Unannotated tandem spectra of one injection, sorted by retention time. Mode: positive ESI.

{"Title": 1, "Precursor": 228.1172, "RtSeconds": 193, "masses": [100.083, 121.033, 137.985, 182.117, 186.949, 211.914], "heights": [100, 19, 93, 83, 87, 91]}

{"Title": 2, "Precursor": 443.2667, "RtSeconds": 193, "masses": [90.062, 99.042, 101.053, 131.068, 133.086, 145.047, 155.073, 157.091, 173.054, 173.081, 176.125, 233.058, 241.135, 249.061, 252.118, 274.169, 289.111, 305.149, 307.114, 317.660, 330.197, 336.213, 349.186, 382.709, 398.238, 404.226, 415.256, 419.133, 419.241, 423.764, 426.743, 427.255, 434.754, 435.767, 436.210, 437.250], "heights": [26, 17, 17, 19, 61, 17, 20, 15, 22, 21, 20, 18, 25, 24, 26, 16, 18, 15, 16, 19, 18, 15, 20, 17, 16, 14, 23, 16, 17, 29, 54, 15, 100, 16, 17, 24]}

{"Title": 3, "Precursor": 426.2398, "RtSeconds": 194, "masses": [89.061, 101.064, 114.077, 117.090, 133.084, 134.093, 145.061, 166.094, 177.108, 192.976, 193.041, 195.127, 199.066, 215.135, 220.154, 221.136, 232.127, 240.115, 261.134, 263.985, 265.158, 277.094, 297.928, 309.196, 311.203, 360.180, 382.718, 407.123, 411.277, 417.233, 418.240, 424.196, 426.242], "heights": [90, 42, 36, 39, 69, 31, 34, 54, 100, 41, 37, 45, 41, 37, 40, 54, 45, 41, 36, 35, 43, 31, 35, 51, 33, 40, 52, 30, 60, 56, 58, 44, 34]}

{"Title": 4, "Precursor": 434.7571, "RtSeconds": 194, "masses": [87.051, 117.092, 135.103, 161.119, 188.129, 205.014, 207.098, 228.121, 229.125, 235.123, 261.139, 262.166, 270.111, 276.996, 285.154, 286.804, 294.161, 309.191, 327.193, 351.187, 380.226, 390.201, 393.197, 398.677, 404.226, 426.243, 428.770, 432.212, 432.265, 433.233], "heights": [16, 11, 14, 18, 19, 12, 11, 100, 16, 20, 11, 14, 20, 14, 13, 5, 21, 14, 13, 15, 14, 5, 15, 16, 13, 9, 11, 18, 17, 26]}

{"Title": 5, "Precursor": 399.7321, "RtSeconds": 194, "masses": [89.058, 103.037, 103.073, 115.036, 117.096, 133.067, 133.086, 134.088, 144.105, 147.072, 147.100, 161.121, 183.088, 187.082, 199.121, 205.143, 209.093, 217.141, 219.157, 230.887, 231.095, 239.118, 241.152, 250.164, 255.195, 304.305, 318.184, 339.207, 340.212, 363.103, 375.207, 377.200, 378.040, 382.196, 383.263, 384.735], "heights": [69, 80, 26, 43, 54, 31, 76, 27, 16, 42, 65, 45, 37, 13, 37, 25, 6, 35, 29, 41, 28, 27, 37, 8, 28, 37, 19, 19, 26, 25, 26, 25, 22, 30, 100, 23]}

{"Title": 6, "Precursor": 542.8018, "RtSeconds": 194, "masses": [99.044, 103.041, 133.082, 141.089, 157.133, 177.113, 179.125, 185.129, 195.131, 199.178, 205.116, 222.135, 240.133, 243.186, 249.126, 250.127, 252.147, 258.109, 279.066, 280.171, 287.121, 305.152, 325.170, 331.166, 337.152, 398.151, 405.242, 408.239, 436.210, 437.244, 485.252, 500.793, 505.201, 523.794, 532.317, 534.790], "heights": [34, 23, 39, 33, 23, 100, 23, 42, 31, 23, 25, 22, 22, 24, 30, 42, 27, 25, 23, 23, 23, 23, 24, 29, 24, 26, 34, 28, 28, 30, 33, 32, 48, 24, 27, 37]}

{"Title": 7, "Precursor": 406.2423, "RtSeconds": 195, "masses": [89.060, 117.092, 124.083, 131.073, 133.085, 134.085, 155.099, 177.110, 193.048, 194.052, 199.128, 221.135, 222.143, 237.076, 283.171, 387.160], "heights": [40, 4, 7, 4, 100, 6, 14, 43, 22, 5, 5, 12, 6, 4, 4, 6]}

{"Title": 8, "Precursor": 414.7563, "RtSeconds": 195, "masses": [89.059, 117.091, 130.086, 133.085, 159.052, 175.097, 177.113, 178.116, 188.103, 199.122, 210.113, 219.125, 221.138, 232.126, 243.141, 243.156, 252.151, 265.163, 298.162, 309.188, 392.757, 393.248, 395.230, 397.238, 406.244, 406.755, 407.247, 414.758], "heights": [55, 5, 6, 100, 4, 6, 41, 5, 5, 10, 4, 4, 21, 4, 5, 5, 4, 9, 4, 12, 8, 4, 5, 5, 18, 7, 5, 6]}

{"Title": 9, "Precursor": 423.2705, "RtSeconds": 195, "masses": [89.059, 102.064, 118.919, 133.085, 134.084, 145.057, 146.094, 168.102, 177.110, 178.098, 188.102, 195.124, 201.125, 210.116, 219.123, 221.135, 232.128, 239.076, 240.106, 254.143, 265.162, 283.171, 303.144, 318.187, 327.200, 370.741, 371.235, 406.262, 406.754, 407.248, 407.402, 414.760, 415.259, 417.235, 417.714, 417.750], "heights": [91, 12, 12, 100, 12, 14, 15, 15, 67, 13, 18, 13, 15, 43, 14, 33, 17, 14, 16, 15, 29, 17, 13, 13, 15, 17, 16, 42, 50, 24, 13, 57, 49, 56, 14, 16]}

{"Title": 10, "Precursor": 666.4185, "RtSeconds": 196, "masses": [89.057, 147.100, 155.119, 175.094, 177.078, 177.107, 229.125, 239.949, 241.071, 271.103, 292.131, 300.156, 309.221, 316.690, 331.949, 341.179, 351.120, 351.198, 356.119, 363.146, 363.240, 376.001, 438.905, 474.205, 500.211, 539.945, 540.009, 603.147, 613.244, 616.295, 622.029, 622.137, 649.399, 650.385, 663.361, 666.427], "heights": [4, 13, 5, 4, 4, 4, 3, 3, 4, 4, 3, 5, 3, 3, 4, 3, 4, 3, 3, 4, 3, 3, 4, 3, 3, 3, 3, 4, 3, 4, 16, 3, 16, 4, 6, 100]}

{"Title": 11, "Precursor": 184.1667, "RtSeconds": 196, "masses": [114.090, 141.128, 142.184, 142.952, 143.950, 145.106, 156.134, 159.972, 178.993, 184.165], "heights": [15, 13, 4, 10, 7, 17, 4, 10, 17, 100]}

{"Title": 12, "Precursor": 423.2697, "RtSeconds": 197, "masses": [89.058, 103.040, 132.078, 133.084, 163.094, 169.057, 175.097, 177.111, 186.041, 193.075, 199.120, 219.118, 221.135, 222.132, 232.132, 235.116, 239.113, 243.075, 244.159, 279.154, 295.195, 298.162, 301.191, 343.022, 356.153, 371.231, 406.238, 406.752, 413.239, 414.759, 421.757], "heights": [35, 58, 13, 100, 15, 14, 11, 23, 16, 13, 15, 19, 12, 12, 13, 11, 13, 12, 18, 16, 12, 14, 13, 15, 15, 12, 14, 14, 14, 12, 16]}

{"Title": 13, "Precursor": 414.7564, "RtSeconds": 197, "masses": [89.054, 103.039, 103.079, 116.073, 131.071, 133.082, 147.064, 147.105, 163.101, 168.103, 169.011, 171.111, 178.114, 199.152, 222.140, 237.094, 248.917, 264.146, 273.106, 277.002, 289.202, 291.150, 334.859, 341.151, 345.210, 352.065, 369.224, 371.237, 372.188, 379.176, 381.030, 395.219, 396.804, 397.146, 397.239, 399.251], "heights": [21, 100, 17, 16, 15, 87, 19, 13, 19, 22, 15, 15, 39, 26, 15, 24, 13, 16, 23, 15, 19, 12, 14, 15, 14, 23, 15, 14, 19, 23, 33, 14, 27, 12, 19, 20]}

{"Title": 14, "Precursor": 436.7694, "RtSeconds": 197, "masses": [89.059, 117.089, 133.084, 134.087, 135.102, 144.082, 177.111, 195.120, 199.123, 221.137, 228.122, 230.155, 232.133, 243.151, 263.150, 265.163, 274.171, 276.150, 283.178, 309.186, 397.243, 406.743, 428.261, 428.757, 429.257, 435.220, 436.774], "heights": [100, 6, 99, 6, 8, 5, 93, 6, 16, 25, 6, 9, 5, 18, 5, 16, 6, 11, 8, 10, 7, 12, 40, 20, 15, 23, 19]}

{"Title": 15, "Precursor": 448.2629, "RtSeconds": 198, "masses": [89.059, 105.068, 117.090, 133.085, 175.095, 177.112, 178.124, 188.101, 193.047, 210.115, 217.102, 221.126, 243.158, 254.142, 255.138, 265.155, 283.171, 283.205, 331.168, 347.204, 349.194, 391.185, 428.765, 436.764, 437.274, 439.250, 439.754, 445.773], "heights": [37, 6, 6, 100, 7, 40, 6, 11, 6, 7, 6, 7, 8, 27, 6, 8, 16, 6, 7, 7, 8, 6, 10, 11, 10, 29, 26, 6]}

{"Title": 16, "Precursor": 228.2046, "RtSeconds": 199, "masses": [136.930, 149.059, 156.131, 163.938, 183.142, 184.214, 186.951, 188.012, 211.094, 212.157, 224.925, 228.205], "heights": [75, 68, 86, 54, 100, 62, 45, 33, 44, 74, 75, 45]}

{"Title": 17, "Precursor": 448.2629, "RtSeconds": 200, "masses": [80.059, 89.060, 113.060, 124.080, 131.073, 133.086, 134.090, 155.097, 175.094, 177.110, 193.049, 199.121, 203.124, 216.976, 219.121, 221.134, 223.104, 237.074, 243.149, 250.080, 258.074, 261.134, 263.147, 265.163, 281.103, 286.074, 287.158, 309.184, 323.170, 386.238, 395.233, 428.764, 431.189, 432.180, 439.249, 446.255], "heights": [9, 45, 6, 5, 5, 97, 17, 5, 5, 61, 100, 14, 8, 5, 11, 16, 6, 30, 11, 5, 6, 5, 7, 19, 11, 5, 6, 12, 6, 5, 5, 8, 32, 5, 5, 7]}

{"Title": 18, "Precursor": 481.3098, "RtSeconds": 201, "masses": [98.070, 103.039, 131.069, 133.084, 175.094, 177.107, 189.028, 199.100, 221.135, 227.198, 257.170, 265.134, 279.155, 280.115, 287.155, 289.176, 290.211, 298.148, 321.197, 349.035, 356.860, 366.192, 381.202, 389.184, 392.258, 407.202, 414.249, 418.073, 419.141, 436.911, 462.286, 471.288, 472.803, 479.218, 479.789], "heights": [43, 54, 53, 89, 48, 80, 49, 47, 73, 58, 46, 49, 43, 72, 64, 40, 49, 52, 70, 53, 38, 60, 63, 49, 53, 39, 49, 54, 51, 58, 73, 43, 100, 39, 51]}

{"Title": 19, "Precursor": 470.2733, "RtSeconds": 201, "masses": [89.063, 110.071, 133.085, 134.094, 144.076, 166.090, 177.112, 178.114, 188.100, 199.130, 210.118, 232.125, 243.153, 244.091, 254.137, 265.168, 266.172, 267.120, 271.101, 275.127, 310.136, 320.682, 354.998, 355.232, 373.711, 375.207, 425.873, 450.283, 451.246, 451.291, 459.292, 461.260, 461.766, 462.231, 470.272], "heights": [37, 9, 100, 9, 9, 9, 17, 12, 8, 13, 21, 28, 8, 9, 24, 7, 7, 10, 7, 10, 9, 10, 7, 8, 8, 8, 10, 12, 10, 8, 17, 49, 19, 7, 18]}

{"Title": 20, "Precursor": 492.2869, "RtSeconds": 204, "masses": [89.060, 91.077, 133.085, 134.084, 159.099, 166.090, 177.111, 193.050, 194.055, 221.136, 237.075, 238.081, 244.163, 254.143, 261.121, 265.166, 268.105, 276.152, 278.088, 298.678, 331.168, 345.205, 417.698, 428.259, 470.278, 472.786, 475.217, 476.217, 480.802, 481.805, 483.274, 483.800, 484.783, 489.318], "heights": [14, 6, 68, 9, 6, 13, 17, 100, 18, 13, 35, 13, 7, 13, 6, 6, 6, 6, 6, 12, 6, 6, 6, 7, 8, 15, 70, 7, 14, 7, 17, 6, 7, 7]}

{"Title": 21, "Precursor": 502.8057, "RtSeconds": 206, "masses": [89.061, 102.064, 124.081, 133.086, 146.096, 155.100, 175.095, 177.110, 178.115, 188.098, 210.116, 219.127, 221.138, 232.127, 243.151, 254.142, 265.162, 309.188, 353.215, 371.230, 397.239, 398.247, 427.245, 441.267, 450.779, 485.288, 494.303, 501.257, 502.806], "heights": [26, 9, 16, 100, 6, 5, 9, 85, 6, 5, 5, 5, 30, 12, 12, 5, 23, 12, 5, 4, 8, 4, 4, 9, 5, 11, 9, 16, 8]}

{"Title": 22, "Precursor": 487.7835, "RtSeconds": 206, "masses": [87.052, 89.058, 121.083, 129.102, 131.067, 133.086, 147.068, 177.106, 193.051, 207.126, 224.152, 228.121, 239.155, 249.171, 263.062, 265.170, 279.144, 305.155, 315.156, 317.186, 350.798, 352.247, 356.178, 356.244, 391.184, 395.243, 395.260, 404.953, 448.878, 451.294, 459.276, 471.310, 472.289, 481.257, 485.186, 485.807], "heights": [15, 16, 14, 10, 15, 100, 31, 11, 11, 12, 10, 34, 12, 13, 13, 14, 10, 11, 14, 11, 14, 15, 11, 16, 11, 19, 21, 20, 15, 17, 11, 14, 17, 42, 11, 16]}

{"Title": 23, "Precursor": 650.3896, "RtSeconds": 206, "masses": [113.066, 142.083, 153.054, 186.124, 221.139, 239.156, 265.161, 295.191, 308.105, 310.132, 325.108, 345.149, 362.175, 375.200, 397.746, 411.268, 426.720, 427.241, 432.229, 445.246, 454.124, 465.843, 474.261, 527.292, 575.273, 576.291, 577.125, 606.301, 615.333, 633.362, 633.875, 641.883, 641.923, 642.434, 644.877, 650.385], "heights": [68, 29, 26, 32, 48, 38, 27, 25, 29, 34, 33, 26, 30, 26, 28, 29, 30, 27, 28, 29, 27, 30, 35, 34, 30, 30, 35, 26, 39, 27, 30, 59, 28, 28, 33, 100]}

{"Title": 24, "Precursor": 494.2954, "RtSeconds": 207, "masses": [86.098, 89.061, 91.052, 113.078, 131.071, 133.085, 134.089, 135.089, 155.102, 175.068, 177.112, 199.095, 199.126, 218.110, 221.138, 228.117, 231.093, 238.900, 243.155, 288.128, 343.164, 355.239, 371.223, 419.242, 437.221, 442.143, 447.022, 464.179, 464.558, 475.213, 477.567, 480.238, 485.300, 491.314, 492.228, 494.293], "heights": [14, 51, 16, 14, 27, 100, 8, 9, 27, 13, 82, 12, 26, 10, 10, 8, 10, 9, 14, 11, 10, 9, 8, 9, 10, 12, 8, 8, 8, 13, 18, 8, 12, 14, 11, 31]}

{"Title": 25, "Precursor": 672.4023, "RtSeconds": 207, "masses": [113.069, 125.061, 129.107, 133.084, 141.095, 153.083, 155.068, 158.068, 206.001, 221.160, 229.115, 243.122, 245.077, 251.153, 261.133, 303.173, 305.158, 311.084, 333.054, 393.208, 481.268, 485.305, 511.299, 544.846, 569.326, 582.568, 601.371, 614.361, 652.880, 655.370, 656.403, 663.886, 663.926, 664.407, 664.894, 666.372], "heights": [39, 31, 34, 68, 36, 38, 45, 32, 33, 34, 32, 38, 30, 46, 51, 44, 58, 100, 59, 38, 38, 37, 30, 56, 52, 34, 43, 30, 44, 32, 33, 100, 59, 92, 44, 42]}

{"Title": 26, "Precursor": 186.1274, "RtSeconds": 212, "masses": [81.085, 136.931, 143.090, 163.115, 164.194, 186.128], "heights": [26, 29, 32, 93, 5, 100]}

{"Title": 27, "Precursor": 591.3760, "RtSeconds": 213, "masses": [83.047, 84.062, 131.065, 133.085, 175.088, 193.048, 201.122, 219.123, 224.150, 228.123, 233.101, 235.094, 243.000, 253.045, 265.160, 283.070, 287.150, 311.211, 328.232, 351.172, 373.236, 385.151, 388.160, 397.750, 505.194, 530.203, 531.306, 532.101, 557.819, 573.797, 580.319, 583.368, 583.871, 588.814, 589.627, 591.382], "heights": [19, 19, 31, 77, 21, 19, 29, 25, 22, 35, 19, 21, 23, 16, 17, 22, 22, 17, 19, 20, 20, 25, 26, 18, 22, 27, 31, 17, 17, 27, 22, 32, 17, 16, 27, 100]}

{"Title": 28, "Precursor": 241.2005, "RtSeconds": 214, "masses": [123.116, 140.143, 165.073, 177.157, 186.121, 195.124, 197.865, 224.102], "heights": [94, 21, 74, 100, 60, 88, 68, 53]}

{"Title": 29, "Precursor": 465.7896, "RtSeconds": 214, "masses": [87.046, 89.060, 103.077, 130.089, 133.084, 147.127, 165.095, 168.102, 177.111, 178.115, 196.085, 214.834, 232.127, 235.124, 261.131, 274.173, 275.082, 277.168, 283.176, 300.197, 306.891, 309.181, 317.173, 318.036, 335.248, 358.244, 383.671, 421.238, 427.250, 428.280, 433.298, 446.239, 457.298, 463.155, 463.283, 464.251], "heights": [12, 52, 18, 10, 44, 10, 13, 8, 51, 12, 14, 9, 12, 13, 12, 12, 8, 11, 12, 8, 8, 8, 11, 9, 10, 11, 9, 9, 9, 11, 11, 9, 11, 8, 100, 16]}

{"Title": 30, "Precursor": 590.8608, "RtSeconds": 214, "masses": [89.059, 133.085, 134.090, 147.070, 177.110, 178.114, 193.053, 199.125, 200.127, 210.109, 221.138, 243.149, 265.163, 282.189, 295.688, 309.184, 317.696, 321.185, 331.214, 339.706, 397.236, 537.354, 546.832, 579.852, 582.348, 582.853, 587.338, 589.305, 590.861], "heights": [41, 100, 5, 5, 50, 6, 7, 8, 5, 7, 24, 5, 16, 6, 13, 5, 5, 8, 5, 4, 8, 5, 4, 5, 9, 12, 5, 13, 11]}

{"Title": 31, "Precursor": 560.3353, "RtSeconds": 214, "masses": [87.043, 89.058, 92.058, 133.088, 177.114, 204.106, 221.134, 228.071, 229.096, 233.077, 265.167, 267.181, 279.207, 325.123, 334.131, 351.117, 363.266, 388.273, 393.205, 395.169, 397.250, 419.878, 431.240, 437.227, 481.258, 482.272, 519.877, 520.321, 523.076, 525.284, 526.299, 526.958, 545.990, 552.339, 554.635, 554.675], "heights": [38, 100, 33, 75, 48, 39, 52, 43, 32, 49, 37, 42, 34, 44, 37, 29, 30, 32, 42, 34, 39, 43, 32, 35, 33, 42, 43, 34, 39, 33, 43, 32, 34, 31, 50, 66]}

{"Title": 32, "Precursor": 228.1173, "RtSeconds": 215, "masses": [101.025, 228.120], "heights": [27, 100]}

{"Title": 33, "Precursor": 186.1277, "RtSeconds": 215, "masses": [127.096, 131.086, 145.103, 145.928, 146.960, 160.976, 163.115, 163.898, 167.103, 182.128], "heights": [21, 12, 41, 17, 18, 12, 100, 4, 15, 12]}

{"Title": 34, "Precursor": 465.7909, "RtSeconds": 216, "masses": [89.063, 102.065, 107.047, 113.987, 115.960, 133.082, 139.048, 176.124, 181.113, 203.123, 221.075, 241.060, 283.173, 305.241, 367.238, 373.075, 390.121, 404.052, 420.258, 422.300, 427.195, 430.964, 431.166, 431.228, 441.261, 450.129, 458.286, 459.195, 459.276, 463.283, 463.342, 464.167, 464.288], "heights": [24, 18, 15, 13, 12, 27, 11, 12, 14, 17, 9, 15, 12, 15, 9, 10, 8, 5, 9, 12, 8, 8, 9, 4, 16, 11, 16, 24, 17, 100, 14, 13, 46]}

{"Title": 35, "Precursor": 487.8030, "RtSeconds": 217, "masses": [89.059, 101.060, 103.073, 133.085, 147.100, 148.106, 163.075, 177.111, 249.033, 261.141, 274.117, 291.194, 295.253, 298.166, 309.130, 309.181, 322.228, 325.708, 337.175, 355.274, 365.135, 365.208, 435.398, 441.298, 444.713, 445.359, 450.244, 451.168, 459.214, 459.287, 469.245, 481.529, 486.237], "heights": [42, 29, 60, 41, 43, 23, 23, 100, 15, 18, 15, 23, 15, 32, 20, 27, 21, 17, 22, 18, 15, 19, 35, 21, 30, 18, 23, 15, 21, 40, 19, 25, 25]}

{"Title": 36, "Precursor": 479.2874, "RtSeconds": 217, "masses": [89.060, 97.061, 117.090, 131.062, 133.034, 133.082, 147.101, 177.122, 182.054, 199.132, 204.137, 219.101, 224.124, 265.166, 275.011, 315.159, 378.106, 393.211, 405.256, 447.020, 454.727, 472.294, 477.233], "heights": [9, 7, 7, 6, 5, 7, 9, 8, 6, 10, 6, 7, 4, 6, 6, 6, 8, 5, 6, 4, 4, 7, 100]}

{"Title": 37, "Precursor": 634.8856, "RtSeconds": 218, "masses": [89.059, 117.048, 133.086, 151.067, 155.099, 176.105, 177.111, 179.123, 210.119, 221.139, 265.177, 294.204, 309.198, 316.168, 317.704, 325.111, 331.199, 353.226, 397.235, 414.281, 428.245, 444.113, 464.124, 472.273, 476.960, 517.101, 529.320, 576.137, 592.390, 617.296, 627.385, 629.358, 631.861, 633.328, 634.883], "heights": [17, 7, 100, 7, 8, 8, 65, 7, 7, 23, 9, 7, 7, 7, 8, 26, 8, 9, 8, 8, 7, 8, 7, 7, 7, 8, 7, 7, 8, 10, 8, 7, 15, 23, 27]}

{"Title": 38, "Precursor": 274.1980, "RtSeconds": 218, "masses": [126.092, 144.132, 158.117, 171.117, 186.965, 188.126, 189.106, 189.133, 190.009, 198.881, 198.970, 216.977, 274.200], "heights": [11, 26, 9, 7, 12, 65, 11, 9, 11, 11, 12, 11, 100]}

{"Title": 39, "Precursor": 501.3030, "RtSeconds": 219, "masses": [89.058, 101.058, 103.074, 113.058, 133.085, 134.096, 147.100, 148.104, 151.098, 155.098, 177.107, 189.108, 191.127, 199.123, 201.006, 222.941, 223.167, 228.118, 228.153, 229.125, 233.127, 238.143, 275.124, 280.031, 296.181, 297.189, 309.190, 324.192, 397.237, 445.219, 463.038, 465.195, 466.304, 485.337, 486.344, 499.305], "heights": [30, 10, 24, 10, 100, 11, 25, 11, 8, 12, 30, 8, 14, 23, 8, 10, 16, 48, 11, 15, 15, 10, 9, 12, 49, 13, 10, 16, 11, 10, 9, 8, 10, 34, 17, 9]}

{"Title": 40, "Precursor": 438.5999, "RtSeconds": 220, "masses": [89.057, 102.069, 103.039, 117.090, 130.082, 131.072, 133.085, 134.094, 139.077, 153.019, 155.100, 166.085, 174.113, 177.112, 188.103, 221.144, 235.097, 237.134, 243.147, 253.137, 260.079, 263.842, 265.170, 275.158, 280.042, 287.200, 287.683, 303.134, 309.195, 347.221, 393.211, 397.232, 421.248], "heights": [37, 10, 9, 11, 5, 6, 100, 9, 6, 9, 13, 8, 7, 69, 7, 8, 7, 6, 6, 8, 6, 6, 8, 13, 6, 7, 8, 6, 9, 7, 5, 6, 6]}

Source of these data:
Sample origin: Homo sapiens
Acquired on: maXis
Preparation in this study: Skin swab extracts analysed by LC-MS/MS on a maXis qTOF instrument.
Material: skin swab extract
Dataset: skin swabs
